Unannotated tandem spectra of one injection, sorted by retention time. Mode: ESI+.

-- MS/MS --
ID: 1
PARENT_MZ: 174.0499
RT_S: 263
95.049 : 2.2
101.037 : 6.1
102.033 : 2.8
103.053 : 23.5
104.048 : 37.9
105.045 : 8.1
117.056 : 27.3
118.064 : 69.5
119.067 : 7.2
128.049 : 78.8
129.047 : 13.9
130.040 : 3.4
130.064 : 100.0
131.066 : 6.6
132.044 : 94.4
133.047 : 10.3
145.075 : 2.7
146.059 : 22.0

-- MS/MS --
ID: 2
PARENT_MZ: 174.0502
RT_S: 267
95.047 : 2.5
101.037 : 5.3
102.045 : 4.3
103.053 : 20.9
104.049 : 40.9
105.044 : 6.0
117.056 : 29.9
118.064 : 67.8
119.067 : 5.4
128.049 : 100.0
129.046 : 14.8
130.065 : 84.9
131.067 : 8.6
132.044 : 93.2
133.048 : 8.7
145.075 : 4.3
146.059 : 28.5
147.064 : 2.6
158.059 : 3.4

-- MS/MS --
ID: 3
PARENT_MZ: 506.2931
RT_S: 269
96.079 : 5.4
110.069 : 3.9
116.070 : 20.9
120.079 : 9.5
130.085 : 2.9
153.102 : 13.6
169.134 : 2.6
171.149 : 15.2
181.097 : 27.3
182.099 : 3.7
197.128 : 4.0
199.144 : 23.1
213.123 : 100.0
214.127 : 8.1
278.148 : 4.4
294.180 : 4.7
298.210 : 4.3
312.191 : 5.0
363.240 : 11.5
391.234 : 12.4
392.239 : 3.6
506.296 : 13.5

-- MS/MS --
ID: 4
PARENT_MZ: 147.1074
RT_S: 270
97.024 : 6.9
100.077 : 6.6
103.052 : 37.2
105.068 : 9.4
107.046 : 6.3
109.088 : 6.3
109.910 : 8.2
110.059 : 6.6
115.051 : 7.3
116.048 : 28.1
117.056 : 34.7
118.063 : 44.1
118.923 : 7.9
119.068 : 14.2
120.043 : 14.8
121.049 : 7.3
126.993 : 7.6
128.049 : 100.0
129.044 : 33.8
130.040 : 11.2
130.061 : 7.6
131.069 : 7.3

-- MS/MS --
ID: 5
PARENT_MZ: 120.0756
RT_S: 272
102.046 : 17.0
103.054 : 100.0
104.056 : 18.1
105.043 : 18.6
109.941 : 12.2
117.057 : 6.4

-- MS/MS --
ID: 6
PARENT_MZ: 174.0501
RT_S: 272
95.047 : 2.4
101.038 : 4.0
102.045 : 2.0
103.053 : 6.3
104.049 : 44.8
105.048 : 4.1
117.056 : 22.5
118.064 : 58.2
119.068 : 3.0
128.049 : 100.0
129.047 : 17.6
130.064 : 10.3
131.060 : 3.3
132.044 : 93.2
133.048 : 9.3
145.074 : 2.0
146.059 : 23.1
147.065 : 4.1

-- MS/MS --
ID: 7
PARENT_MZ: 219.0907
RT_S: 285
96.041 : 13.5
97.051 : 17.4
106.065 : 14.9
108.054 : 100.0
109.062 : 13.7
110.059 : 24.9
118.064 : 97.3
120.081 : 17.1
130.065 : 20.1
140.106 : 56.6
146.059 : 45.2
157.077 : 21.7
158.083 : 31.5
171.057 : 15.3
171.092 : 44.7
172.093 : 18.7
174.079 : 26.5
189.068 : 14.6
191.085 : 65.3
192.091 : 18.5
216.151 : 14.1
217.131 : 20.8

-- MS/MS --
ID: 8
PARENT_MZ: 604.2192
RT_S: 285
116.070 : 8.3
169.133 : 24.3
183.092 : 4.3
184.076 : 18.2
197.128 : 52.5
198.131 : 6.0
213.123 : 100.0
214.126 : 8.4
229.097 : 43.0
230.100 : 6.4
255.112 : 3.0
259.092 : 5.5
277.103 : 3.9
296.197 : 59.7
297.199 : 8.5
312.191 : 3.9
367.270 : 8.5
395.265 : 33.1
396.268 : 6.3
457.171 : 4.3
492.318 : 2.8
604.224 : 3.0

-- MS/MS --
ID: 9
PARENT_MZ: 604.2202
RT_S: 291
116.070 : 15.9
120.080 : 2.0
169.134 : 25.8
170.137 : 2.2
197.128 : 54.4
198.131 : 4.5
213.123 : 100.0
214.127 : 9.3
217.133 : 16.3
218.136 : 2.1
229.098 : 2.8
245.128 : 18.3
263.138 : 3.9
296.197 : 57.8
297.200 : 8.1
312.191 : 4.9
360.192 : 14.5
361.195 : 2.6
367.270 : 9.2
395.265 : 32.1
396.268 : 5.5
492.319 : 2.1

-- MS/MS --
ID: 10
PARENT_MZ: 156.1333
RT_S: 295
96.043 : 16.1
97.085 : 14.8
98.948 : 16.8
100.942 : 24.8
102.042 : 22.1
105.048 : 25.5
109.029 : 20.8
114.971 : 23.5
115.053 : 48.3
116.049 : 42.9
116.976 : 18.1
117.056 : 100.0
118.061 : 14.8
119.087 : 23.5
120.042 : 21.5
123.088 : 15.4
127.053 : 24.8
128.049 : 18.8
132.081 : 18.8
137.023 : 20.8
143.060 : 28.2
154.076 : 19.5

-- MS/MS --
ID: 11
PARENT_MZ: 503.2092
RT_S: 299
102.054 : 4.5
116.069 : 29.0
130.064 : 11.7
136.075 : 6.8
137.071 : 4.4
148.059 : 4.6
169.170 : 4.6
170.060 : 5.2
184.076 : 41.8
188.070 : 6.2
197.163 : 8.5
213.123 : 32.9
225.160 : 12.3
229.097 : 100.0
230.100 : 15.5
279.134 : 7.0
283.143 : 7.2
284.174 : 4.2
362.186 : 4.9
390.181 : 27.9
391.184 : 5.2
503.214 : 5.7

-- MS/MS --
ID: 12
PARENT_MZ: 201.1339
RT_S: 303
95.059 : 2.3
103.052 : 2.2
104.048 : 3.6
117.057 : 7.4
118.064 : 45.1
119.067 : 3.9
130.064 : 7.2
145.075 : 4.0
157.076 : 14.5
158.084 : 100.0
159.087 : 8.4
171.092 : 4.2

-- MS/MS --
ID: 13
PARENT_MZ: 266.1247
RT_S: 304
95.059 : 9.7
97.028 : 6.6
117.056 : 6.9
118.064 : 25.7
120.079 : 21.8
121.064 : 14.6
128.048 : 10.2
130.064 : 100.0
131.065 : 7.5
144.080 : 17.2
145.075 : 6.6
146.060 : 6.7
167.060 : 12.0
171.093 : 8.1
189.102 : 47.4
190.105 : 9.3
206.084 : 35.4
207.091 : 6.3
217.097 : 12.0
219.092 : 12.9
223.074 : 22.0
247.087 : 9.7

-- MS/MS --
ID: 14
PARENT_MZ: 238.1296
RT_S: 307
96.043 : 15.4
103.053 : 18.1
105.069 : 100.0
106.065 : 24.1
118.063 : 17.5
120.081 : 18.9
122.056 : 21.4
130.065 : 23.1
135.092 : 15.4
137.021 : 18.9
138.053 : 19.5
142.064 : 19.7
145.074 : 19.5
146.059 : 38.3
148.113 : 20.2
156.067 : 22.7
157.077 : 21.6
160.020 : 28.1
183.094 : 15.8
194.099 : 15.8
196.088 : 56.1
197.094 : 32.4

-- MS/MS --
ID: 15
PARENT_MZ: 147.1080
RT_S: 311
100.074 : 6.4
102.928 : 4.5
103.053 : 19.9
105.044 : 5.9
105.069 : 3.8
107.073 : 5.9
116.015 : 3.1
116.047 : 25.6
117.056 : 87.9
118.064 : 100.0
119.070 : 8.8
128.046 : 3.8
130.027 : 8.3
130.063 : 5.9
133.052 : 7.8
133.931 : 6.2
135.026 : 3.8
135.041 : 4.0
143.074 : 5.9
144.045 : 13.0
144.080 : 4.3

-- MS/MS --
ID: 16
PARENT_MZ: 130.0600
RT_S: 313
95.045 : 12.2
101.045 : 18.5
102.044 : 28.8
102.081 : 4.4
103.053 : 100.0
103.948 : 8.8
104.056 : 12.2
110.032 : 12.2
115.054 : 14.6
128.052 : 14.2

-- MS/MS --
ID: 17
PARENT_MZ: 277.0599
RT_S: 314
104.015 : 23.1
113.999 : 17.1
115.053 : 7.7
117.056 : 14.5
118.064 : 25.0
120.080 : 10.2
130.064 : 24.1
132.010 : 100.0
135.025 : 11.6
144.080 : 8.4
145.076 : 8.3
155.059 : 8.2
160.021 : 7.8
162.038 : 16.6
191.085 : 46.3
192.093 : 48.5
202.078 : 12.2
203.086 : 19.9
204.094 : 8.3
220.088 : 63.8
221.091 : 8.1
249.069 : 16.5

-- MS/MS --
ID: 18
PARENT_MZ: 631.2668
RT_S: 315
102.054 : 4.7
116.070 : 18.9
130.063 : 4.9
147.075 : 17.4
183.092 : 7.3
184.076 : 25.4
185.078 : 4.9
188.072 : 4.0
213.124 : 20.2
229.097 : 100.0
230.100 : 16.1
241.081 : 10.5
245.104 : 4.7
258.108 : 28.9
259.111 : 4.1
276.119 : 12.7
283.144 : 9.1
356.160 : 7.8
358.138 : 5.6
421.281 : 5.9
485.203 : 7.1
631.271 : 3.9

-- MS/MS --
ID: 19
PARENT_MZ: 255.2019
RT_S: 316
96.066 : 8.9
108.053 : 7.4
110.059 : 7.5
117.057 : 6.4
118.064 : 62.7
119.084 : 19.8
120.043 : 5.9
129.055 : 6.7
130.064 : 46.5
131.069 : 6.5
138.053 : 7.3
139.122 : 28.8
141.138 : 8.6
144.079 : 11.2
145.075 : 56.8
157.075 : 13.8
171.093 : 11.9
176.073 : 6.9
184.134 : 6.2
210.101 : 6.6
213.139 : 100.0
253.191 : 14.6

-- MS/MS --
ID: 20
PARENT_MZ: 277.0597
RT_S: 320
103.053 : 8.5
104.015 : 28.5
113.999 : 21.6
117.057 : 21.4
118.064 : 30.4
120.080 : 18.5
130.064 : 24.5
132.011 : 94.4
143.060 : 8.7
144.081 : 11.8
145.077 : 11.2
162.037 : 16.0
191.085 : 58.6
192.093 : 89.2
202.077 : 21.1
203.086 : 27.3
204.093 : 12.1
205.100 : 14.9
219.081 : 9.7
220.088 : 100.0
231.114 : 11.9
249.069 : 18.0

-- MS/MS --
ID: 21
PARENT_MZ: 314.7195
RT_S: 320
110.070 : 92.2
114.089 : 28.1
116.069 : 71.4
118.064 : 59.7
120.080 : 48.0
126.090 : 30.0
128.070 : 46.9
130.064 : 41.1
130.086 : 78.1
132.079 : 31.9
135.091 : 40.3
140.107 : 85.5
144.044 : 100.0
145.075 : 43.1
146.061 : 28.6
156.077 : 31.1
158.084 : 30.0
186.113 : 65.8
186.148 : 93.1
188.070 : 32.2
256.043 : 98.3
283.143 : 28.3

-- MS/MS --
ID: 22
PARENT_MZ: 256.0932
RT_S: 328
103.054 : 26.9
110.059 : 64.9
116.048 : 38.4
117.059 : 25.7
118.065 : 29.4
121.076 : 20.8
130.064 : 100.0
134.957 : 19.6
138.053 : 52.2
143.061 : 24.9
144.081 : 31.0
146.060 : 35.5
154.065 : 19.2
157.075 : 66.1
161.082 : 26.1
166.124 : 21.2
171.092 : 68.2
173.060 : 30.2
184.113 : 26.9
188.066 : 27.3
213.140 : 86.5
253.183 : 22.4

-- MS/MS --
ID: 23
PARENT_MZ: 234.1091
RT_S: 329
96.080 : 9.3
103.053 : 31.3
104.051 : 100.0
116.068 : 16.2
117.056 : 33.6
118.064 : 69.7
119.068 : 9.0
126.091 : 28.8
130.064 : 15.8
131.069 : 6.1
144.043 : 7.2
147.047 : 22.5
157.076 : 70.2
158.080 : 14.2
164.075 : 12.4
169.076 : 24.7
183.090 : 8.7
185.106 : 5.9
186.113 : 34.1
192.090 : 6.0
212.123 : 7.8
220.087 : 6.8

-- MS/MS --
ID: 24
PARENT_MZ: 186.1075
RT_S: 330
97.966 : 6.9
98.060 : 10.7
98.969 : 5.2
98.983 : 5.3
100.073 : 14.7
107.064 : 4.8
115.054 : 12.8
116.048 : 47.7
117.058 : 16.7
118.062 : 4.8
128.935 : 7.0
130.063 : 6.5
136.022 : 4.5
136.069 : 12.1
140.048 : 7.5
144.044 : 100.0
145.048 : 8.5
146.060 : 10.9
149.030 : 6.9
155.060 : 5.1
158.073 : 4.7
183.091 : 28.3

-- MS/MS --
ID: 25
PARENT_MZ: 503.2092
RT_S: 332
116.070 : 17.0
130.064 : 9.1
146.059 : 2.4
148.060 : 2.0
159.092 : 2.3
174.055 : 2.8
183.091 : 10.2
184.076 : 46.7
185.078 : 5.0
185.165 : 5.6
188.071 : 6.8
199.109 : 2.6
213.123 : 3.8
213.160 : 4.1
229.097 : 100.0
230.100 : 11.6
255.149 : 2.3
257.092 : 4.0
283.143 : 4.1
328.165 : 2.6
356.160 : 2.5
503.213 : 5.0

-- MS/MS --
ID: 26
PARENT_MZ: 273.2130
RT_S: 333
95.059 : 20.3
104.049 : 29.8
120.079 : 29.8
127.111 : 21.1
128.050 : 20.8
129.100 : 90.7
130.064 : 58.3
130.086 : 92.8
134.071 : 20.6
143.060 : 35.2
144.044 : 100.0
144.080 : 25.7
145.075 : 23.1
147.112 : 55.8
155.064 : 41.9
156.045 : 22.1
156.075 : 21.3
159.055 : 26.7
161.083 : 53.5
169.076 : 20.8
189.047 : 21.1
197.128 : 46.8

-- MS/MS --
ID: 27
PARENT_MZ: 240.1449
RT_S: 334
105.069 : 12.4
115.052 : 8.5
118.065 : 10.7
120.079 : 19.5
128.049 : 8.3
130.064 : 41.3
137.022 : 7.4
140.047 : 10.0
143.065 : 7.3
146.099 : 7.2
150.127 : 11.6
156.068 : 12.8
157.076 : 100.0
158.078 : 7.9
162.973 : 9.5
169.077 : 7.6
180.047 : 7.4
196.085 : 15.2
197.094 : 74.8
198.057 : 9.4
198.101 : 7.7
234.103 : 18.2

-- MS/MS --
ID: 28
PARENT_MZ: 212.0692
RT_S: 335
98.059 : 100.0
98.984 : 15.1
105.068 : 35.1
114.091 : 45.9
115.053 : 29.0
118.062 : 16.1
120.080 : 18.3
122.059 : 64.2
128.046 : 18.3
130.062 : 16.1
134.104 : 20.1
135.091 : 16.8
138.127 : 44.1
141.052 : 15.1
145.077 : 29.4
154.073 : 55.2
155.017 : 15.8
155.060 : 27.6
174.086 : 15.1
183.148 : 44.4
185.068 : 15.1
202.072 : 17.6

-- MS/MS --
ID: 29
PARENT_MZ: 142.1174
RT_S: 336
100.945 : 10.0
103.976 : 5.4
105.041 : 12.7
106.064 : 8.6
107.953 : 7.7
110.059 : 5.0
116.048 : 100.0
117.056 : 34.8
118.062 : 14.5
119.931 : 6.8
122.115 : 5.4
122.870 : 6.3
130.038 : 7.2
130.069 : 16.7
131.904 : 5.4
133.077 : 5.9
139.050 : 11.8

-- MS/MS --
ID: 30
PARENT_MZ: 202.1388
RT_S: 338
103.055 : 5.9
116.975 : 11.8
117.056 : 10.4
127.055 : 6.0
129.067 : 5.9
130.067 : 8.4
132.079 : 7.9
132.101 : 100.0
134.105 : 9.1
142.121 : 34.4
142.141 : 5.3
143.122 : 5.6
144.055 : 5.1
144.082 : 11.8
145.081 : 6.6
153.070 : 6.3
155.059 : 10.7
160.022 : 16.4
161.034 : 5.3
172.076 : 6.6
178.077 : 5.5
190.077 : 10.7

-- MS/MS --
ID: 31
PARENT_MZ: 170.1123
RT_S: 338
95.025 : 9.5
96.044 : 11.9
103.053 : 10.9
104.048 : 25.0
105.043 : 15.3
110.030 : 8.7
117.056 : 14.8
118.065 : 56.3
120.043 : 14.1
121.075 : 17.7
122.059 : 34.7
123.005 : 15.1
126.054 : 93.9
128.049 : 54.6
128.060 : 39.6
129.046 : 15.3
132.044 : 100.0
139.043 : 8.7
141.040 : 9.7
146.060 : 20.4
150.057 : 15.1
168.063 : 31.3

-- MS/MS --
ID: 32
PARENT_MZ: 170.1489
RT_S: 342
101.037 : 16.7
101.994 : 11.0
103.041 : 11.8
104.049 : 33.1
105.032 : 11.0
116.048 : 16.7
117.057 : 49.4
118.064 : 93.6
122.094 : 22.8
123.004 : 12.5
123.969 : 11.8
126.099 : 13.7
127.053 : 15.6
128.048 : 79.4
129.045 : 32.3
129.069 : 13.7
132.044 : 100.0
137.017 : 15.2
146.005 : 12.9
146.063 : 19.0
156.036 : 15.6
167.082 : 13.7

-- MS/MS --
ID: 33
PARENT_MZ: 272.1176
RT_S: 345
100.075 : 2.6
116.052 : 2.9
117.057 : 3.1
118.064 : 10.9
120.007 : 5.3
128.053 : 16.7
129.056 : 4.7
130.064 : 4.3
144.044 : 3.8
145.075 : 24.5
146.080 : 3.1
155.063 : 49.2
156.068 : 54.3
157.071 : 10.5
160.021 : 3.2
162.037 : 13.8
189.048 : 18.2
190.049 : 2.9
191.043 : 2.2
210.128 : 2.8
270.105 : 2.7
272.122 : 100.0

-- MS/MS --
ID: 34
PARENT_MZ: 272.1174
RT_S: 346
100.075 : 2.0
116.052 : 2.5
117.057 : 2.0
118.064 : 7.6
120.007 : 2.8
128.052 : 18.5
129.057 : 3.3
130.064 : 5.3
143.062 : 2.4
144.042 : 2.5
145.075 : 13.8
146.077 : 1.7
155.063 : 45.0
156.068 : 45.9
157.071 : 4.6
160.021 : 2.3
162.038 : 11.3
172.022 : 1.8
189.047 : 22.9
190.049 : 3.5
191.044 : 2.0
272.121 : 100.0

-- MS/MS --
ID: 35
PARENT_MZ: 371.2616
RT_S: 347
114.090 : 12.0
116.069 : 23.9
120.080 : 29.9
129.101 : 23.2
130.086 : 15.4
142.085 : 7.8
143.117 : 100.0
144.120 : 9.6
147.112 : 45.0
171.112 : 59.0
171.149 : 5.9
172.116 : 5.6
184.075 : 8.2
185.165 : 41.8
211.108 : 9.6
213.160 : 42.3
233.164 : 13.3
260.197 : 44.4
270.180 : 10.4
312.227 : 11.0
359.265 : 15.6
371.266 : 30.6

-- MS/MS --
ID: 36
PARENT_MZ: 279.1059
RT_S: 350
105.032 : 4.7
115.053 : 6.2
130.063 : 3.4
142.041 : 4.1
165.071 : 3.2
178.077 : 4.3
189.069 : 4.5
190.078 : 7.2
191.086 : 54.4
192.093 : 100.0
193.097 : 13.9
202.077 : 23.4
203.084 : 29.3
204.093 : 14.6
205.101 : 10.9
206.104 : 4.5
219.080 : 11.6
220.088 : 99.8
221.092 : 25.2
231.080 : 3.3
235.111 : 9.1
276.114 : 3.1

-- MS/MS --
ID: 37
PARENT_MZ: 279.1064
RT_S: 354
105.032 : 10.2
115.053 : 5.0
119.048 : 5.0
123.044 : 3.2
136.075 : 14.4
142.040 : 3.3
155.060 : 6.1
165.054 : 4.7
165.069 : 3.7
178.078 : 3.7
190.078 : 5.9
191.085 : 55.6
192.093 : 93.1
193.096 : 15.4
202.078 : 21.6
203.085 : 31.2
204.092 : 13.2
205.101 : 13.4
219.080 : 10.2
220.088 : 100.0
221.091 : 20.5
235.112 : 6.4

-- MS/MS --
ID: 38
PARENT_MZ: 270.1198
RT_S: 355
97.967 : 2.5
100.075 : 100.0
101.077 : 5.0
108.079 : 2.4
111.055 : 10.3
116.049 : 11.4
118.064 : 11.3
130.064 : 4.2
143.060 : 79.5
144.044 : 5.3
144.061 : 4.6
150.089 : 2.6
151.000 : 2.6
157.075 : 4.0
163.087 : 2.4
181.133 : 7.8
212.080 : 3.7
225.125 : 3.2
226.134 : 29.3
227.136 : 4.3
228.101 : 2.4
242.129 : 4.0

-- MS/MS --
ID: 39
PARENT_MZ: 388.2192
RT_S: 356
116.070 : 8.4
120.080 : 6.6
130.065 : 39.7
132.080 : 10.7
136.973 : 5.7
144.044 : 6.3
144.081 : 4.2
146.059 : 5.8
149.022 : 6.2
156.080 : 12.8
168.080 : 5.6
183.091 : 24.0
184.076 : 100.0
185.079 : 7.7
188.072 : 10.7
188.143 : 11.1
194.060 : 4.5
211.087 : 3.8
229.097 : 47.2
230.100 : 10.3
273.159 : 4.0
275.138 : 10.3

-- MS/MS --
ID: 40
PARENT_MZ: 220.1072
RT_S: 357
105.068 : 15.3
109.074 : 13.5
118.065 : 14.7
120.078 : 24.5
130.064 : 55.8
132.043 : 38.0
134.956 : 33.7
144.047 : 29.8
144.084 : 12.0
158.060 : 21.5
160.024 : 20.3
164.961 : 16.3
170.098 : 15.0
176.086 : 13.5
187.094 : 12.0
191.087 : 42.0
192.093 : 100.0
196.103 : 14.4
197.109 : 17.2
199.084 : 14.1
216.174 : 18.7
218.117 : 18.4

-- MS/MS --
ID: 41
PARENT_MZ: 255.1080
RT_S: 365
110.059 : 100.0
111.061 : 7.4
112.074 : 12.5
116.050 : 14.3
118.065 : 12.2
120.078 : 5.4
128.061 : 8.1
130.064 : 13.3
134.956 : 8.3
138.055 : 37.3
142.068 : 9.9
143.060 : 19.0
144.044 : 27.6
157.075 : 7.3
170.096 : 6.9
180.081 : 5.3
185.107 : 78.1
186.110 : 11.5
210.088 : 6.1
213.102 : 36.4
214.100 : 6.4
237.104 : 5.6

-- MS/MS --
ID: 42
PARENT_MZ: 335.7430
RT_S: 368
101.107 : 2.4
129.102 : 30.6
130.064 : 9.4
130.085 : 28.6
144.043 : 4.2
147.112 : 69.8
148.116 : 5.3
171.149 : 100.0
172.153 : 9.1
185.165 : 57.4
186.168 : 7.5
188.108 : 2.1
199.144 : 34.0
200.147 : 4.5
213.160 : 43.5
214.162 : 7.1
242.186 : 7.2
260.197 : 75.2
261.201 : 11.3
312.228 : 11.8
326.246 : 2.1
335.744 : 3.3

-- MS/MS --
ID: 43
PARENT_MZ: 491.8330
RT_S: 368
116.069 : 6.0
129.101 : 4.4
131.117 : 5.8
143.117 : 6.8
147.113 : 5.9
185.128 : 52.7
185.164 : 6.3
186.131 : 4.4
213.159 : 12.0
242.150 : 5.8
256.201 : 15.3
257.160 : 5.9
258.144 : 8.2
275.172 : 9.9
284.197 : 19.7
312.229 : 4.0
355.270 : 6.4
383.264 : 11.0
388.255 : 17.0
389.257 : 4.0
487.324 : 10.1
491.837 : 100.0

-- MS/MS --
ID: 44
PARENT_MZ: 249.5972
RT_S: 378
104.052 : 100.0
105.055 : 4.3
106.048 : 2.9
116.070 : 7.3
120.043 : 7.0
140.106 : 5.5
147.047 : 33.6
164.074 : 62.7
165.077 : 4.1
166.069 : 2.3
188.110 : 4.7
200.128 : 26.3
201.131 : 2.7

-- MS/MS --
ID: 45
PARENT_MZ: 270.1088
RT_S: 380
95.084 : 35.6
100.074 : 51.7
115.052 : 36.2
120.081 : 36.2
130.063 : 44.8
137.068 : 38.5
143.060 : 55.8
144.045 : 41.4
150.999 : 45.4
159.057 : 49.4
170.095 : 70.7
176.040 : 49.4
177.045 : 37.4
184.111 : 38.5
186.063 : 40.2
188.084 : 66.1
191.061 : 90.2
205.078 : 48.3
224.106 : 60.9
227.097 : 66.7
250.103 : 100.0
253.100 : 43.1

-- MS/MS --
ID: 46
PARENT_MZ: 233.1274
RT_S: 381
101.059 : 42.8
103.053 : 46.8
110.059 : 71.4
115.054 : 43.7
116.048 : 95.2
117.055 : 44.4
118.065 : 81.0
119.073 : 31.7
125.071 : 35.7
127.080 : 33.3
128.049 : 54.0
136.098 : 35.7
139.086 : 88.9
144.044 : 65.9
163.121 : 64.3
183.093 : 42.8
187.119 : 32.5
191.084 : 81.0
202.078 : 100.0
203.085 : 56.3
219.078 : 35.7
221.101 : 38.1

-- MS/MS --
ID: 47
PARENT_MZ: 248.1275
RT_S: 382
96.081 : 6.6
98.060 : 10.4
103.053 : 7.0
104.051 : 52.3
105.053 : 5.9
106.065 : 10.3
120.043 : 100.0
120.080 : 29.1
121.047 : 9.9
121.082 : 13.4
137.070 : 8.6
144.044 : 6.5
147.046 : 24.9
151.035 : 7.4
153.068 : 5.8
154.075 : 12.8
164.073 : 19.6
188.043 : 6.5
200.128 : 7.6
202.079 : 10.3
204.149 : 13.9
206.161 : 6.5

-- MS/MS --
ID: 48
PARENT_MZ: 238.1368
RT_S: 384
105.069 : 26.4
106.050 : 26.4
110.059 : 29.8
117.067 : 31.5
118.062 : 33.2
128.049 : 51.1
130.067 : 52.2
136.077 : 29.2
139.086 : 100.0
140.047 : 41.0
143.060 : 73.0
144.044 : 21.9
145.024 : 22.5
158.033 : 29.2
163.129 : 24.2
167.062 : 97.2
169.073 : 42.7
193.074 : 63.5
193.093 : 22.5
206.088 : 27.5
211.087 : 47.2
223.088 : 39.3

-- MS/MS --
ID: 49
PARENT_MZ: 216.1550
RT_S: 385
103.050 : 7.8
107.085 : 7.4
115.055 : 5.9
116.048 : 8.9
117.056 : 11.7
118.064 : 8.7
129.068 : 14.0
132.101 : 100.0
133.105 : 16.1
134.018 : 11.9
140.051 : 17.0
145.073 : 6.9
146.057 : 14.6
156.138 : 9.2
167.060 : 19.4
168.067 : 6.3
185.072 : 6.5
191.085 : 75.0
192.092 : 19.5
199.120 : 6.5
202.031 : 9.3
202.075 : 6.0

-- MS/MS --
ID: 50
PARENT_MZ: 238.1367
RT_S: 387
96.078 : 22.8
105.069 : 30.4
106.066 : 13.2
109.075 : 16.8
110.058 : 15.8
112.038 : 16.6
117.058 : 18.7
120.042 : 46.0
122.024 : 20.4
128.047 : 21.1
130.064 : 13.9
132.042 : 12.2
139.086 : 13.9
143.057 : 14.1
146.061 : 46.8
149.106 : 100.0
152.144 : 13.4
193.098 : 29.2
193.133 : 18.2
203.086 : 13.2
235.216 : 95.7
236.221 : 16.6

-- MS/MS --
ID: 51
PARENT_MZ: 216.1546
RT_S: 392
105.031 : 3.6
108.085 : 2.3
115.052 : 6.3
128.061 : 3.1
132.101 : 100.0
133.103 : 7.0
134.954 : 4.0
140.049 : 7.1
140.142 : 3.9
146.117 : 15.4
154.078 : 2.4
156.138 : 8.4
167.060 : 8.6
169.083 : 3.9
172.053 : 2.0
189.071 : 4.9
190.075 : 4.8
191.086 : 16.9
192.094 : 3.0

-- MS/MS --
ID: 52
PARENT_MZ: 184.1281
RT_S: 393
99.056 : 11.1
110.057 : 9.9
115.054 : 100.0
116.051 : 16.9
116.965 : 26.4
118.063 : 12.1
118.942 : 11.8
120.078 : 17.5
121.043 : 10.2
123.006 : 9.9
126.965 : 22.3
127.031 : 10.5
128.936 : 22.6
135.091 : 13.1
142.065 : 27.4
143.060 : 10.8
144.042 : 11.5
146.058 : 10.5
154.057 : 11.8
157.144 : 11.1
170.059 : 41.4
171.094 : 11.5

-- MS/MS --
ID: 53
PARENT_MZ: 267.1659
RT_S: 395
95.085 : 57.5
97.100 : 23.6
97.967 : 27.6
99.094 : 20.5
110.070 : 28.7
116.049 : 21.3
118.062 : 28.0
120.080 : 24.0
129.069 : 20.9
129.105 : 25.2
131.066 : 23.2
137.070 : 100.0
138.053 : 21.7
144.044 : 42.9
182.093 : 39.0
191.085 : 39.8
192.094 : 39.4
224.145 : 47.2
249.158 : 20.5
251.119 : 26.8
254.126 : 35.4
265.132 : 51.6

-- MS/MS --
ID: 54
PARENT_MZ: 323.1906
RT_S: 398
106.062 : 37.8
116.069 : 31.6
120.080 : 100.0
130.063 : 26.2
132.080 : 65.8
134.977 : 28.7
139.086 : 36.7
140.068 : 34.2
144.044 : 25.5
152.946 : 22.9
166.086 : 22.9
178.084 : 28.0
197.083 : 21.1
207.149 : 72.7
208.152 : 24.4
218.117 : 31.3
224.125 : 68.4
225.159 : 24.7
233.109 : 24.7
236.080 : 21.5
238.139 : 30.9
323.195 : 80.0

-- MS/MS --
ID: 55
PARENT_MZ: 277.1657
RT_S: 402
105.033 : 8.8
115.053 : 9.7
130.065 : 13.4
131.059 : 5.2
136.075 : 5.6
142.041 : 5.2
144.044 : 20.8
159.056 : 20.2
190.077 : 9.5
191.086 : 53.7
192.093 : 95.5
193.097 : 9.4
202.078 : 24.9
203.085 : 35.5
204.093 : 15.9
205.101 : 11.3
210.090 : 6.3
219.082 : 9.4
220.088 : 100.0
221.093 : 8.3
228.102 : 36.3
235.110 : 9.3

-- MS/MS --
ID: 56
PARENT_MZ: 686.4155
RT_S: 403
116.068 : 32.3
120.081 : 25.8
144.045 : 21.8
146.097 : 11.8
147.112 : 21.6
207.109 : 14.0
213.123 : 32.1
214.136 : 16.8
217.060 : 12.8
230.113 : 13.0
234.170 : 14.0
270.114 : 100.0
275.172 : 26.6
337.207 : 13.0
347.124 : 20.1
388.258 : 23.1
418.195 : 37.4
439.786 : 12.5
440.153 : 11.8
441.297 : 53.6
641.349 : 12.5
686.410 : 19.8

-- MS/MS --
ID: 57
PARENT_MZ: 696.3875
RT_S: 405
200.139 : 23.2
228.134 : 15.2
229.138 : 3.0
245.113 : 100.0
246.117 : 12.9
325.188 : 2.9
342.182 : 4.6
414.219 : 6.9
455.266 : 7.2
467.272 : 7.9
472.295 : 3.5
516.809 : 8.4
517.310 : 4.1
531.303 : 3.1
580.841 : 6.0
581.338 : 6.1
583.323 : 18.7
584.326 : 6.7
620.351 : 3.2
630.371 : 8.3
630.872 : 6.3
696.391 : 5.4

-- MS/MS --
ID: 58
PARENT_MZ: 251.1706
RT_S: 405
96.043 : 6.5
98.096 : 3.3
103.019 : 5.6
105.031 : 3.2
107.084 : 2.8
110.058 : 5.9
111.089 : 3.4
115.052 : 3.5
120.081 : 14.7
124.074 : 19.4
125.072 : 3.4
125.106 : 5.2
126.092 : 3.4
132.100 : 4.7
136.075 : 5.1
139.085 : 9.2
143.058 : 8.2
144.060 : 4.1
146.118 : 5.2
150.950 : 2.8
153.102 : 100.0
154.104 : 9.3

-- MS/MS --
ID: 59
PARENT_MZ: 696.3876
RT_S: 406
101.070 : 3.8
200.139 : 21.8
213.123 : 3.8
228.134 : 15.8
245.113 : 100.0
246.116 : 9.9
342.180 : 5.3
414.218 : 9.3
414.721 : 4.7
455.266 : 6.2
467.273 : 4.6
467.777 : 3.3
516.809 : 6.9
517.310 : 4.6
531.303 : 3.2
580.838 : 5.9
581.339 : 3.5
583.324 : 17.6
584.323 : 7.7
630.371 : 10.3
630.875 : 7.3
696.392 : 7.3

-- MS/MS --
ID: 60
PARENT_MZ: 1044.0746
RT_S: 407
101.069 : 3.0
120.080 : 3.8
148.061 : 4.0
228.134 : 2.5
245.113 : 100.0
246.117 : 11.7
308.197 : 3.0
342.181 : 5.5
355.161 : 4.6
356.146 : 2.6
373.172 : 3.9
455.266 : 6.6
472.293 : 4.0
486.269 : 2.8
555.327 : 2.5
583.323 : 16.6
584.325 : 5.9
638.350 : 3.4
827.427 : 15.9
828.428 : 9.4
865.473 : 2.5
1032.601 : 2.6

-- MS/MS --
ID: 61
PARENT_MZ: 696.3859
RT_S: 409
200.139 : 24.8
213.122 : 7.1
228.134 : 16.3
245.113 : 100.0
246.116 : 13.4
342.182 : 5.6
414.220 : 12.0
414.720 : 6.0
455.263 : 5.9
467.273 : 8.4
467.776 : 3.4
516.805 : 6.6
517.308 : 5.7
580.837 : 6.7
581.335 : 3.6
583.321 : 20.3
584.328 : 6.8
630.372 : 7.3
630.876 : 5.9
638.354 : 3.5
682.390 : 3.4
696.392 : 4.8

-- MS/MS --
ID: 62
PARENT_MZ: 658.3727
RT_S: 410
116.070 : 3.7
120.079 : 3.9
245.113 : 100.0
246.115 : 10.1
342.182 : 3.9
414.218 : 15.2
414.722 : 6.6
424.749 : 5.1
425.251 : 3.9
455.266 : 6.8
472.286 : 4.0
474.283 : 9.9
474.785 : 6.8
523.816 : 16.9
524.314 : 9.2
555.327 : 3.6
573.350 : 16.7
573.851 : 10.7
574.354 : 5.1
583.325 : 19.7
584.329 : 7.8
658.381 : 6.7

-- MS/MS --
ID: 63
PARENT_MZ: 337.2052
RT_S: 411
106.064 : 9.9
115.052 : 8.7
120.080 : 7.2
134.955 : 10.8
140.067 : 23.5
142.061 : 7.9
144.043 : 13.8
145.075 : 7.1
146.025 : 8.5
171.055 : 27.0
181.076 : 9.9
181.099 : 7.3
193.101 : 7.2
208.110 : 13.1
220.088 : 6.9
224.128 : 11.5
232.133 : 16.2
238.141 : 84.4
239.140 : 6.9
261.071 : 9.9
289.063 : 14.0
337.210 : 100.0

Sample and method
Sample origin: Photorhabdus or Xenorhabdus
MS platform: impact
Preparation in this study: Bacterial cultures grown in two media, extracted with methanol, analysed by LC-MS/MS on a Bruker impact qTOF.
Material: bacterial culture extract
Method: Bruker impact qTOF LC-MS/MS
Extract: methanol
Dataset: PhotoXeno Thai screen
MassIVE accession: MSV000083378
